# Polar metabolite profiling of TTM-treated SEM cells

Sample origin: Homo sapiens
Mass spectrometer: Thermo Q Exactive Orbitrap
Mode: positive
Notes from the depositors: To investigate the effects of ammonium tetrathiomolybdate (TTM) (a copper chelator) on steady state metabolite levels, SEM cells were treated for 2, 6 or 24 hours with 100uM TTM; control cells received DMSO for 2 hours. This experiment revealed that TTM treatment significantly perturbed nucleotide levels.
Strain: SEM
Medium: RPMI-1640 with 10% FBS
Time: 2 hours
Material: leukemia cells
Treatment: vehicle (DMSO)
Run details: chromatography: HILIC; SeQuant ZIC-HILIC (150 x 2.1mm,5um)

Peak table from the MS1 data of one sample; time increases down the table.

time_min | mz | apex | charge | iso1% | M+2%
9.48 | 96.045 | 6.8e5 | - | - | -
9.48 | 114.055 | 4.5e5 | - | - | -
9.48 | 126.055 | 4.2e5 | - | - | -
9.48 | 271.152 | 4.0e5 | - | - | -
9.48 | 145.050 | 2.9e5 | - | - | -
9.48 | 256.046 | 2.8e5 | - | - | -
9.48 | 457.305 | 2.7e5 | - | - | -
9.48 | 196.061 | 2.3e5 | - | - | -
9.48 | 498.147 | 2.2e5 | - | - | -
9.48 | 295.114 | 2.0e5 | - | - | -
9.48 | 384.115 | 2.0e5 | - | - | -
9.48 | 234.052 | 1.8e5 | - | - | -
9.48 | 722.512 | 1.8e5 | - | - | -
9.48 | 89.108 | 1.8e5 | - | - | -
9.48 | 295.212 | 1.8e5 | - | - | -
9.48 | 373.125 | 1.8e5 | - | - | -
9.48 | 266.124 | 1.7e5 | - | - | -
9.48 | 530.174 | 1.7e5 | - | - | -
9.48 | 270.062 | 1.6e5 | - | - | -
9.48 | 369.094 | 1.4e5 | - | - | -
9.48 | 160.182 | 1.4e5 | - | - | -
9.48 | 484.168 | 1.2e5 | - | - | -
9.48 | 188.104 | 1.2e5 | - | - | -
9.48 | 142.098 | 1.2e5 | - | - | -
9.48 | 403.136 | 1.2e5 | - | - | -
9.48 | 269.100 | 1.1e5 | - | - | -
9.50 | 130.055 | 5.5e5 | - | - | -
9.50 | 184.109 | 4.3e5 | - | - | -
9.50 | 226.039 | 3.5e5 | - | - | -
9.50 | 192.025 | 2.9e5 | - | - | -
9.50 | 340.136 | 2.8e5 | - | - | -
9.50 | 238.046 | 2.4e5 | - | - | -
9.50 | 145.170 | 2.3e5 | - | - | -
9.50 | 269.078 | 1.4e5 | - | - | -
9.50 | 89.055 | 1.3e5 | - | - | -
9.50 | 358.125 | 1.3e5 | - | - | -
9.50 | 107.066 | 1.3e5 | - | - | -
9.50 | 185.185 | 1.1e5 | - | - | -
9.52 | 136.064 | 8.5e5 | - | - | -
9.52 | 317.084 | 4.3e5 | - | - | -
